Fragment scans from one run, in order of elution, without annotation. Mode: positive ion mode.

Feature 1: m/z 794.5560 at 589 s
{"ms2": [[108.0931, 55], [111.1143, 56], [150.0683, 75], [154.0544, 52], [168.0782, 469], [169.0825, 95], [184.0731, 1000], [185.0743, 110], [186.0793, 47], [204.1559, 57], [205.0975, 56], [207.1276, 52], [233.1710, 34], [289.1979, 53], [308.1700, 35], [339.2951, 37], [481.3087, 72], [482.3040, 54], [605.5582, 85], [611.4691, 46], [614.5211, 37], [614.5802, 44], [791.5683, 100], [791.6524, 120], [792.0653, 46], [792.5715, 53], [792.6519, 63], [794.5629, 273]]}

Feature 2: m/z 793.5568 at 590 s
{"ms2": [[121.0986, 64], [153.0590, 61], [163.0776, 47], [168.0780, 429], [169.0840, 96], [175.1325, 51], [184.0736, 918], [185.0730, 115], [265.2452, 52], [291.2177, 67], [337.1036, 49], [353.3030, 65], [398.0208, 61], [433.3138, 41], [435.2144, 95], [436.6586, 43], [437.3212, 46], [605.5628, 105], [611.5060, 45], [613.5892, 66], [761.4645, 77], [790.5197, 59], [790.5688, 149], [790.6499, 53], [791.4819, 99], [791.5687, 59], [791.6667, 160], [793.5629, 1000]]}

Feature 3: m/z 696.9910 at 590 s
{"ms2": [[101.0582, 182], [115.0745, 240], [117.0887, 329], [137.1083, 202], [157.1026, 192], [175.1337, 253], [184.0723, 514], [283.2765, 195], [333.1660, 404], [334.2407, 223], [337.1028, 411], [338.1081, 267], [347.1989, 209], [389.2546, 229], [407.3134, 233], [572.3528, 195], [662.4749, 274], [664.4836, 192], [668.9147, 212], [679.4459, 209], [688.4761, 332], [689.4835, 281], [693.4033, 182], [694.1102, 199], [694.9435, 195], [695.3840, 209], [695.4246, 212], [696.9948, 1000]]}

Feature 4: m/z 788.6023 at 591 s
{"ms2": [[117.0943, 50], [135.1163, 47], [139.1127, 46], [150.0726, 47], [168.0789, 197], [179.1797, 47], [184.0744, 1000], [185.0781, 75], [185.1195, 53], [186.0801, 84], [204.0892, 50], [237.1285, 43], [333.1636, 43], [341.3003, 46], [350.1716, 39], [419.3237, 43], [435.2198, 50], [457.2538, 45], [475.7973, 50], [499.3383, 44], [537.2656, 43], [611.9055, 47], [686.9555, 44], [715.5009, 32], [785.5261, 60], [786.5789, 44], [786.6217, 48]]}

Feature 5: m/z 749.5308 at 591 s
{"ms2": [[101.0592, 53], [124.9996, 38], [168.0808, 41], [175.1316, 41], [184.0729, 437], [244.1687, 59], [270.2251, 62], [271.1570, 39], [282.3533, 51], [298.1308, 59], [325.2808, 72], [337.1057, 85], [344.1040, 49], [360.2147, 67], [385.2336, 102], [395.3053, 43], [407.3594, 49], [551.8332, 49], [563.5443, 68], [564.5343, 58], [565.5430, 41], [686.4362, 35], [689.5746, 50], [745.5918, 39], [746.6005, 55], [747.4373, 60], [747.6070, 60], [749.5374, 1000]]}

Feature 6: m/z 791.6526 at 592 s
{"ms2": [[114.9052, 61], [157.0944, 74], [157.1283, 66], [165.0733, 66], [168.0777, 405], [184.0747, 1000], [185.0751, 78], [185.1755, 55], [262.2017, 69], [273.1787, 61], [279.3071, 60], [291.2148, 57], [297.0809, 69], [334.1787, 69], [360.2411, 62], [385.2807, 68], [432.3119, 46], [433.3036, 49], [435.2180, 86], [481.3033, 51], [482.3199, 42], [511.3668, 60], [556.2711, 61], [609.5095, 42], [788.5795, 75], [788.6267, 52], [789.6044, 84], [791.6612, 217]]}

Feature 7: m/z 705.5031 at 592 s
{"ms2": [[117.0936, 178], [157.1233, 184], [184.0734, 1000], [196.0653, 184], [223.0663, 235], [225.0446, 229], [268.1400, 184], [285.0114, 133], [296.1561, 187], [299.2548, 203], [311.2139, 194], [341.0450, 286], [346.1730, 159], [348.1852, 190], [349.1741, 146], [355.0714, 229], [356.0748, 152], [357.0713, 127], [371.0959, 241], [387.2440, 136], [406.1802, 181], [525.3056, 184], [535.5105, 206], [536.5070, 156], [564.5203, 238], [701.5623, 127], [702.4680, 127], [703.5591, 190]]}

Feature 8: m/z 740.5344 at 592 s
{"ms2": [[104.1109, 79], [125.0007, 85], [133.0861, 71], [151.1116, 74], [184.0731, 1000], [185.0788, 83], [186.1275, 122], [204.1448, 70], [219.1254, 52], [255.2674, 62], [311.2981, 70], [360.2411, 73], [381.2979, 578], [382.3015, 138], [383.2946, 54], [385.2301, 359], [583.3821, 79], [674.4589, 54], [708.5136, 337], [709.5211, 207], [710.5155, 77], [727.5573, 70], [737.4512, 67], [737.5803, 59], [738.5259, 88], [740.5367, 120]]}

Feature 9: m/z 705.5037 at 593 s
{"ms2": [[135.0502, 48], [144.0747, 52], [168.0797, 57], [184.0738, 285], [185.0743, 59], [257.1143, 67], [276.1646, 48], [279.1205, 67], [285.2039, 52], [299.0659, 55], [337.1122, 58], [350.2809, 77], [353.2164, 58], [355.0707, 68], [356.0757, 69], [357.0585, 54], [364.2225, 70], [381.3154, 76], [382.3093, 55], [385.2259, 78], [476.3996, 54], [563.5017, 65], [564.5256, 67], [678.4528, 58], [685.9590, 64], [703.4507, 115], [703.5082, 75], [705.5114, 1000]]}

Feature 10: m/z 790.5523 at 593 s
{"ms2": [[149.8792, 61], [168.0786, 308], [169.0869, 49], [173.1254, 59], [184.0735, 1000], [185.0785, 81], [219.1646, 58], [233.1938, 58], [261.1835, 59], [292.2260, 56], [326.8746, 61], [337.1259, 61], [396.9416, 62], [435.2139, 138], [436.2200, 73], [447.3175, 48], [481.3172, 44], [605.5387, 43], [606.5374, 60], [729.4736, 52], [786.5672, 68], [786.6299, 55], [787.5706, 54], [788.3535, 46], [788.4631, 62], [788.5208, 54], [788.6017, 130], [790.5544, 425]]}

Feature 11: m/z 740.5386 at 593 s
{"ms2": [[184.0737, 166], [381.2978, 1000], [382.3003, 259], [383.2998, 34], [385.2358, 116], [386.2318, 31], [708.5184, 62]]}

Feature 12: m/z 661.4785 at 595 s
{"ms2": [[117.0875, 80], [140.0362, 66], [184.0741, 86], [217.1697, 70], [233.0811, 70], [237.0626, 74], [299.1525, 47], [301.1400, 119], [302.1387, 60], [305.1416, 72], [333.1664, 55], [337.1124, 98], [349.1967, 50], [376.2569, 86], [381.2999, 215], [385.2390, 172], [387.2524, 58], [489.3392, 57], [613.3774, 46], [627.4218, 56], [659.4233, 109], [659.5059, 51], [659.9410, 72], [661.4851, 1000]]}

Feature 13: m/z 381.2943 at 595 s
{"ms2": [[140.1097, 55], [184.0746, 52], [314.0194, 59], [363.2506, 40], [363.3186, 45], [367.3376, 61], [379.2832, 71], [381.2966, 1000]]}

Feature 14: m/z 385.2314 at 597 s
{"ms2": [[131.0837, 90], [235.8102, 60], [382.3014, 104], [383.3080, 50], [385.2346, 1000]]}

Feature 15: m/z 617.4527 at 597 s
{"ms2": [[137.1315, 69], [184.0710, 46], [187.1185, 61], [233.1755, 43], [240.1360, 64], [277.1068, 49], [309.2381, 92], [337.1047, 55], [338.1093, 57], [339.2897, 48], [385.2391, 48], [422.2717, 57], [438.2104, 44], [557.4123, 43], [614.5034, 49], [615.3416, 45], [615.4052, 135], [617.4609, 1000]]}

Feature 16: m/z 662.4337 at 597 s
{"ms2": [[99.0856, 336], [101.0601, 191], [124.9980, 246], [184.0755, 518], [215.1484, 200], [233.1753, 223], [301.1439, 382], [317.2155, 182], [319.2203, 182], [331.2112, 268], [367.2834, 300], [381.2939, 232], [384.3052, 291], [385.2330, 586], [386.2461, 186], [390.2566, 209], [394.2716, 186], [416.2461, 273], [422.2239, 264], [449.3159, 200], [552.6835, 318], [578.8942, 277], [642.4543, 268], [659.3599, 291], [659.4309, 395], [659.4969, 268], [659.9554, 1000], [660.4495, 573]]}

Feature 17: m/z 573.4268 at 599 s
{"ms2": [[149.0307, 56], [155.1033, 40], [184.0764, 39], [233.1694, 45], [275.1246, 65], [279.2636, 110], [288.2315, 51], [295.2612, 65], [303.2275, 57], [346.3244, 57], [351.1004, 68], [410.7902, 51], [463.2169, 34], [479.2648, 52], [539.3063, 45], [570.4774, 39], [571.3853, 66], [571.4412, 82], [571.5085, 48], [573.4341, 1000]]}

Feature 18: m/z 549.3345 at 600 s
{"ms2": [[98.0587, 82], [117.1008, 76], [147.1092, 82], [151.0730, 80], [156.1426, 58], [161.0587, 129], [162.0596, 72], [171.1127, 82], [173.1323, 94], [179.0718, 69], [184.0717, 54], [185.0824, 90], [189.0566, 129], [198.1005, 100], [204.1588, 87], [207.0638, 109], [217.0879, 100], [217.1229, 55], [225.0789, 116], [304.1237, 60], [327.2050, 80], [377.1900, 80], [424.5112, 82], [439.2223, 54], [547.3757, 57], [547.6777, 80], [549.3364, 1000]]}

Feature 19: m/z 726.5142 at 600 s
{"ms2": [[115.0805, 257], [117.0925, 220], [137.1316, 208], [159.1464, 261], [175.1343, 580], [184.0771, 775], [220.1581, 237], [233.1712, 678], [337.1024, 294], [338.2188, 261], [358.2632, 229], [363.2511, 229], [364.2435, 396], [365.2825, 237], [371.2464, 314], [385.2326, 1000], [395.2517, 253], [460.8581, 265], [589.5433, 237], [696.3851, 257], [723.2975, 596], [723.4968, 212], [723.5445, 269], [724.0342, 306], [724.3111, 269], [724.3646, 224], [724.4990, 208], [726.5226, 959]]}

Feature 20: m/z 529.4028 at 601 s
{"ms2": [[151.0785, 32], [162.0719, 48], [167.0681, 64], [179.0711, 60], [185.0837, 149], [189.0484, 42], [197.0846, 74], [207.0690, 61], [225.0758, 110], [281.1398, 154], [399.2767, 42], [411.2893, 45], [527.3695, 44], [529.4069, 1000]]}

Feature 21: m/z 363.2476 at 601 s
{"ms2": [[121.1030, 70], [149.0237, 720], [150.0262, 97], [169.0845, 65], [251.1241, 187], [317.2566, 68], [361.2726, 148], [363.2516, 1000]]}

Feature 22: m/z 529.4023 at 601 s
{"ms2": [[105.0710, 51], [133.0620, 33], [143.1086, 38], [161.0662, 40], [179.0687, 27], [184.0717, 31], [185.0788, 28], [189.0524, 24], [207.0668, 27], [225.0762, 111], [273.1633, 28], [281.1409, 71], [307.0354, 37], [309.2128, 25], [337.2013, 54], [355.2108, 30], [412.2754, 46], [487.3364, 37], [529.4086, 1000]]}

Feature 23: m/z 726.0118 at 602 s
{"ms2": [[117.0919, 191], [123.1183, 197], [139.0011, 210], [175.1312, 353], [184.0713, 712], [185.1141, 184], [195.1502, 191], [255.1985, 210], [262.1886, 162], [273.1854, 207], [337.1106, 207], [344.2295, 207], [353.2992, 233], [359.3057, 188], [363.2499, 201], [365.1413, 440], [385.2327, 427], [385.8822, 201], [447.2986, 178], [473.2845, 201], [492.3985, 184], [621.4102, 207], [722.4582, 214], [722.5163, 291], [723.3071, 417], [723.4595, 162], [723.5450, 220], [726.0219, 1000]]}

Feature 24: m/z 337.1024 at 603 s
{"ms2": [[113.0898, 83], [154.1254, 86], [245.1988, 86], [249.1411, 58], [279.2672, 70], [293.1727, 74], [301.3023, 86], [319.1792, 62], [335.1507, 100], [335.1795, 112], [335.2773, 64], [337.1041, 1000]]}

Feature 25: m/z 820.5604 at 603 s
{"ms2": [[108.0820, 46], [125.0017, 76], [127.0622, 48], [133.0817, 86], [168.0779, 36], [184.0743, 1000], [185.0763, 167], [186.0666, 32], [233.1780, 93], [291.2236, 38], [329.1592, 49], [337.1140, 47], [397.1053, 50], [484.2905, 69], [549.3439, 51], [753.5203, 39], [757.5049, 38], [774.9927, 52], [788.6279, 48], [789.5665, 68], [804.5563, 41], [816.5494, 52], [816.6591, 53], [817.4762, 44], [818.5178, 143], [818.5796, 69], [819.0127, 82], [820.5709, 216]]}

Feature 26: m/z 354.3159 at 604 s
{"ms2": [[69.0476, 71], [99.0738, 77], [104.0580, 62], [113.0748, 79], [131.0907, 71], [213.1661, 58], [261.2579, 76], [287.2974, 73], [295.2787, 64], [296.2826, 53], [313.2500, 73], [313.2935, 555], [314.2964, 88], [315.2962, 77], [329.2952, 76], [331.3045, 1000], [332.3063, 300], [333.3036, 90], [349.3134, 151], [352.3178, 57], [354.3188, 244]]}

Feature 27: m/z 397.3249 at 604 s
{"ms2": [[184.0762, 136], [185.0791, 81], [343.1824, 81], [361.2862, 54], [380.2654, 84], [395.1904, 79], [395.3018, 89], [397.3301, 1000]]}

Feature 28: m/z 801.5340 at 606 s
{"ms2": [[117.0953, 100], [157.1273, 81], [158.0914, 72], [168.0789, 239], [175.1364, 73], [184.0743, 1000], [185.0764, 150], [196.0751, 81], [284.2045, 81], [326.2355, 81], [361.2083, 98], [437.4095, 78], [438.3306, 67], [463.2699, 81], [463.3094, 80], [493.3259, 98], [542.3129, 76], [547.4459, 99], [549.4819, 69], [615.5735, 96], [619.5667, 92], [661.4568, 81], [798.5550, 151], [798.6240, 161], [799.0682, 118], [799.5156, 92], [799.5705, 213], [801.5349, 366]]}

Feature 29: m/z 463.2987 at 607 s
{"ms2": [[184.0740, 647], [219.1005, 487], [227.2373, 429], [235.1236, 345], [351.1842, 1000], [445.3820, 395], [461.2694, 328], [461.3200, 336]]}

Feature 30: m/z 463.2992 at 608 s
{"ms2": [[114.0668, 34], [135.1202, 27], [149.0998, 20], [181.1228, 31], [225.0499, 21], [227.2390, 26], [301.0652, 30], [306.3320, 29], [351.1793, 61], [394.2747, 28], [461.4868, 32], [463.3056, 1000]]}

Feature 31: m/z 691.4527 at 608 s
{"ms2": [[101.0591, 56], [115.0855, 64], [117.0936, 58], [139.1457, 56], [151.1117, 82], [184.0741, 174], [233.1755, 68], [243.1630, 80], [291.2212, 82], [333.1764, 170], [334.1684, 63], [352.2558, 76], [353.3105, 82], [355.9810, 94], [365.1326, 60], [371.2254, 80], [379.3293, 68], [385.2771, 79], [427.2701, 82], [445.2709, 82], [463.3386, 84], [549.4794, 74], [581.3763, 91], [688.5569, 122], [688.9704, 115], [689.4887, 247], [691.4570, 1000]]}

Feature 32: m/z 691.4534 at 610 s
{"ms2": [[101.0598, 126], [133.0804, 54], [175.1340, 110], [184.0723, 89], [188.1380, 71], [189.1322, 71], [201.1279, 68], [207.1222, 72], [222.1310, 73], [224.1630, 71], [289.1980, 56], [291.9273, 71], [304.1809, 86], [333.1623, 107], [334.1636, 54], [337.1006, 89], [383.8338, 72], [449.2344, 77], [498.3031, 71], [633.1406, 113], [670.4945, 75], [677.6214, 69], [686.9425, 59], [687.9661, 71], [688.9754, 107], [689.4854, 243], [689.5615, 89], [691.4619, 1000]]}

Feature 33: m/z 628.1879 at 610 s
{"ms2": [[149.0460, 106], [167.0551, 107], [207.0320, 80], [223.0661, 594], [224.0641, 134], [225.0406, 376], [267.0025, 188], [267.9988, 113], [281.0499, 347], [282.0526, 81], [285.0128, 230], [286.0127, 123], [287.0093, 91], [297.0814, 156], [299.0605, 211], [303.0304, 82], [341.0199, 113], [355.0699, 405], [356.0735, 149], [357.0709, 124], [358.0694, 76], [359.0364, 143], [371.1034, 1000], [372.1009, 379], [373.1006, 195], [429.0865, 94], [445.1212, 177], [446.1179, 101]]}

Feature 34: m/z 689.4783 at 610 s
{"ms2": [[131.0884, 177], [133.0893, 158], [153.1796, 175], [175.1337, 234], [184.0727, 220], [207.1394, 163], [219.2005, 146], [224.0678, 166], [235.0596, 166], [237.1253, 166], [255.1497, 152], [257.1226, 149], [267.1639, 172], [333.1674, 155], [333.2109, 287], [352.2495, 172], [390.2583, 192], [393.9247, 169], [429.2906, 163], [549.5134, 214], [560.3405, 175], [625.7529, 172], [633.3928, 161], [666.9459, 183], [686.4439, 1000], [686.9560, 783], [687.4434, 752], [687.9603, 245]]}

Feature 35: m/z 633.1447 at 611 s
{"ms2": [[223.0637, 91], [224.0634, 30], [225.0466, 44], [225.0617, 31], [226.0502, 43], [227.0491, 36], [268.9968, 32], [270.0052, 22], [283.0494, 32], [285.0128, 43], [286.0081, 35], [287.0064, 40], [299.0585, 47], [300.0620, 52], [301.0602, 44], [355.0719, 38], [356.0737, 32], [357.0728, 38], [360.0261, 22], [361.0229, 22], [371.1009, 51], [372.1045, 97], [373.0984, 94], [375.1047, 22], [431.0876, 33], [446.1169, 24], [447.1230, 35], [633.1500, 1000]]}

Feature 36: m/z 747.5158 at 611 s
{"ms2": [[117.0882, 140], [157.1221, 143], [168.0844, 73], [175.1312, 250], [184.0745, 533], [186.1247, 222], [210.1182, 86], [215.1002, 82], [233.1829, 121], [266.1012, 71], [273.1932, 204], [291.2162, 119], [298.2784, 80], [302.7226, 76], [325.2737, 157], [332.2173, 71], [338.1166, 80], [557.3408, 101], [563.5414, 168], [618.4163, 79], [685.4796, 122], [717.5636, 107], [743.9785, 71], [744.5317, 76], [744.5834, 71], [745.5041, 173], [745.6025, 193], [747.5213, 1000]]}

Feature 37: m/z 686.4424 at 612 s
{"ms2": [[101.0636, 161], [115.0757, 71], [159.1139, 63], [166.0851, 69], [166.1316, 61], [195.1501, 61], [207.1364, 65], [213.1358, 63], [216.0989, 63], [233.1789, 74], [253.1881, 115], [297.1974, 65], [299.7193, 64], [331.2113, 86], [354.2903, 70], [385.2415, 81], [472.1599, 63], [625.3398, 66], [633.1413, 93], [662.0599, 71], [668.4976, 64], [675.9384, 88], [682.6925, 80], [683.4231, 99], [683.4611, 81], [683.9697, 119], [684.4753, 271], [686.4492, 1000]]}

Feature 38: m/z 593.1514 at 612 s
{"ms2": [[147.0652, 90], [167.0538, 85], [221.0831, 111], [222.0804, 89], [239.0988, 207], [240.0940, 94], [266.9977, 142], [268.9764, 79], [281.0514, 144], [283.0201, 79], [285.0099, 283], [286.0110, 100], [287.0084, 119], [299.0659, 306], [300.0632, 83], [301.0667, 98], [355.0709, 1000], [356.0708, 375], [357.0671, 164], [371.1035, 128], [372.1039, 84], [400.9844, 129], [402.9801, 83], [415.0323, 81], [418.9987, 81], [577.1207, 91], [591.2261, 197], [591.3864, 156]]}

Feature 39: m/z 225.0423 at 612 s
{"ms2": [[90.0966, 27], [107.0842, 23], [125.0914, 32], [133.0112, 58], [151.0197, 31], [152.9507, 34], [153.0945, 29], [164.9921, 31], [169.0381, 30], [178.9613, 65], [191.0014, 321], [192.0024, 65], [192.9982, 56], [194.0018, 33], [196.9780, 33], [207.0324, 270], [208.0347, 95], [209.0128, 383], [210.0141, 160], [211.0094, 52], [214.9774, 27], [215.9849, 41], [223.0640, 164], [223.2071, 272], [225.0440, 1000]]}

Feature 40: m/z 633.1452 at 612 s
{"ms2": [[149.0447, 18], [223.0645, 58], [224.0646, 30], [225.0554, 36], [227.0377, 23], [266.9984, 17], [268.0014, 18], [268.9946, 17], [281.0540, 18], [283.0486, 21], [285.0112, 33], [287.0057, 40], [288.0099, 19], [299.0645, 31], [300.0618, 31], [301.0620, 20], [355.0687, 44], [356.0694, 37], [357.0688, 44], [358.0689, 19], [361.0275, 19], [371.1006, 52], [372.1022, 50], [373.0991, 92], [374.0996, 31], [447.1175, 29], [448.1235, 20], [633.1506, 1000]]}

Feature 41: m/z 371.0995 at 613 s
{"ms2": [[97.8736, 40], [109.0994, 40], [149.0461, 72], [169.0345, 40], [189.1702, 43], [207.0329, 38], [250.9696, 111], [265.0236, 81], [266.9993, 274], [268.9818, 114], [269.9862, 52], [270.9786, 44], [281.0523, 115], [282.0550, 79], [283.0290, 49], [285.0092, 490], [286.0099, 190], [287.0071, 44], [299.0630, 159], [300.0618, 94], [303.0183, 53], [355.0702, 1000], [355.2960, 62], [356.0726, 363], [357.0687, 171], [358.0674, 64], [368.4215, 105], [371.1017, 107]]}

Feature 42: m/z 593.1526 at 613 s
{"ms2": [[147.0618, 94], [148.0692, 127], [149.0445, 154], [184.0729, 124], [207.0296, 107], [221.0856, 162], [239.0970, 410], [266.9985, 95], [267.9972, 82], [268.9830, 104], [281.0520, 110], [283.0258, 84], [285.0086, 289], [299.0591, 345], [301.0631, 96], [303.0220, 81], [311.2908, 90], [355.0702, 1000], [356.0720, 445], [357.0662, 235], [358.0716, 77], [400.9896, 77], [418.9961, 112], [489.0436, 119], [589.4287, 80], [590.4053, 79], [591.2167, 114], [591.3869, 276]]}

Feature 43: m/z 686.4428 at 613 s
{"ms2": [[135.0825, 69], [166.1463, 66], [175.1293, 82], [184.0829, 91], [199.1233, 64], [215.1319, 65], [224.1686, 63], [233.1759, 67], [262.1889, 62], [262.2129, 65], [265.1647, 65], [277.1535, 64], [294.9008, 63], [348.2588, 72], [371.2474, 86], [383.2566, 65], [446.2919, 63], [508.9961, 70], [633.1567, 96], [647.5208, 67], [683.4454, 120], [683.5868, 91], [683.7910, 111], [683.9721, 298], [684.4639, 284], [684.7404, 112], [684.7924, 63], [686.4505, 1000]]}

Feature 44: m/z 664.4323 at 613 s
{"ms2": [[108.0882, 57], [133.0867, 57], [146.0208, 50], [168.0787, 45], [175.1284, 56], [185.0817, 46], [235.1597, 81], [243.1502, 49], [251.1664, 56], [284.2038, 53], [286.7138, 62], [325.8936, 50], [367.2206, 54], [448.2898, 56], [450.2697, 52], [534.3478, 41], [555.7728, 57], [626.9413, 63], [644.5812, 51], [653.4326, 44], [660.4752, 44], [661.4753, 71], [661.9553, 231], [662.0435, 55], [662.4068, 169], [662.4619, 136], [662.5911, 52], [664.4348, 1000]]}

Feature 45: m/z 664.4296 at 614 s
{"ms2": [[153.0028, 37], [175.1292, 103], [177.1015, 44], [184.0702, 48], [195.1463, 42], [200.1151, 45], [235.1410, 44], [243.1498, 65], [291.2130, 38], [333.1748, 49], [347.2535, 47], [391.3079, 56], [419.2422, 44], [477.2981, 62], [508.7086, 44], [531.3411, 37], [557.3715, 40], [563.4930, 50], [602.4020, 37], [659.1141, 55], [660.4783, 65], [661.4711, 143], [661.5301, 54], [661.9542, 224], [662.4413, 110], [662.4683, 185], [662.6147, 51], [664.4315, 1000]]}

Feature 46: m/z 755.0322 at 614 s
{"ms2": [[117.0905, 192], [169.0737, 108], [175.1336, 148], [184.0753, 423], [185.0745, 97], [195.1496, 97], [215.1415, 95], [221.1533, 118], [221.1947, 95], [251.2513, 105], [272.1764, 102], [273.1912, 107], [294.6991, 116], [357.1403, 113], [378.9048, 102], [472.2669, 114], [487.3307, 105], [531.3246, 103], [642.9218, 95], [746.5098, 149], [746.5448, 154], [750.9127, 114], [751.4721, 116], [751.5131, 135], [751.9570, 110], [752.6313, 99], [753.0604, 167], [755.0400, 1000]]}

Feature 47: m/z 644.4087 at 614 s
{"ms2": [[157.1260, 75], [207.1353, 89], [228.1371, 80], [234.1462, 137], [243.1511, 71], [253.0293, 74], [256.1308, 89], [263.1499, 104], [265.1678, 75], [274.1435, 151], [280.1545, 109], [283.1186, 171], [292.1595, 125], [302.1440, 79], [311.2938, 71], [320.1510, 80], [327.2879, 74], [333.1664, 105], [334.2724, 74], [362.1548, 102], [472.2656, 177], [474.2815, 119], [475.2781, 124], [586.4091, 174], [641.4471, 77], [642.4216, 1000], [642.5691, 74], [644.4147, 877]]}

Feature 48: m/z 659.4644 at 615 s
{"ms2": [[97.1019, 34], [117.0891, 77], [156.0329, 48], [177.1072, 38], [233.0821, 44], [254.1473, 46], [261.0823, 46], [261.2025, 45], [277.8391, 46], [279.0890, 46], [336.2600, 35], [337.1053, 33], [363.2647, 33], [375.1960, 32], [375.2623, 46], [381.3082, 46], [402.8032, 46], [417.2682, 35], [465.3255, 65], [525.8103, 47], [586.5263, 47], [605.4100, 32], [650.9620, 37], [653.4315, 106], [653.9786, 42], [657.3260, 35], [657.4457, 54], [659.4682, 1000]]}

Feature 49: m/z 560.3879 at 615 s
{"ms2": [[105.0707, 138], [133.0661, 143], [151.0770, 157], [151.1429, 84], [179.0705, 146], [180.0721, 118], [181.1159, 87], [184.0730, 71], [191.0649, 86], [193.0826, 92], [197.0790, 287], [198.0882, 84], [229.1332, 65], [257.1060, 57], [276.1209, 119], [320.1536, 57], [336.1549, 124], [337.1460, 64], [369.2245, 64], [390.2564, 63], [391.2238, 96], [446.2522, 128], [446.3145, 70], [451.2350, 77], [527.3632, 70], [557.3843, 70], [558.3750, 260], [560.3905, 1000]]}

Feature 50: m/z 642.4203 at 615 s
{"ms2": [[133.0868, 81], [171.0163, 37], [182.0847, 36], [234.1453, 53], [256.1348, 54], [280.1650, 55], [297.1489, 38], [307.1985, 44], [320.1484, 78], [327.1981, 40], [349.2727, 39], [362.1606, 38], [375.2086, 36], [451.2790, 38], [452.3041, 48], [472.2659, 82], [474.2774, 68], [490.3210, 41], [534.3118, 47], [544.6608, 41], [584.3870, 94], [586.4136, 108], [632.4473, 38], [639.4277, 54], [639.5228, 38], [639.9423, 89], [640.4396, 194], [642.4229, 1000]]}

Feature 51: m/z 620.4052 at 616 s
{"ms2": [[115.8492, 191], [155.1003, 191], [157.1220, 169], [175.1333, 262], [193.1250, 147], [206.1399, 181], [207.1418, 344], [256.1329, 194], [264.1883, 187], [280.1656, 141], [292.1621, 144], [298.1674, 256], [301.1398, 172], [320.1422, 387], [335.1950, 334], [354.2261, 184], [365.1362, 172], [419.3216, 153], [427.2787, 131], [451.2948, 194], [464.4553, 178], [606.4800, 184], [609.4048, 134], [609.9181, 175], [616.4688, 138], [617.4469, 513], [617.9303, 144], [618.4409, 1000]]}

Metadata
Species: Tunicata
Mass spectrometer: Bruker Maxis qTOF
Preparation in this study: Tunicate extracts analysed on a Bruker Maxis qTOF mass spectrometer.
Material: tunicate extract
Setting: South Africa marine collection
Method: Bruker Maxis qTOF
Dataset: South African Tunicate Collection
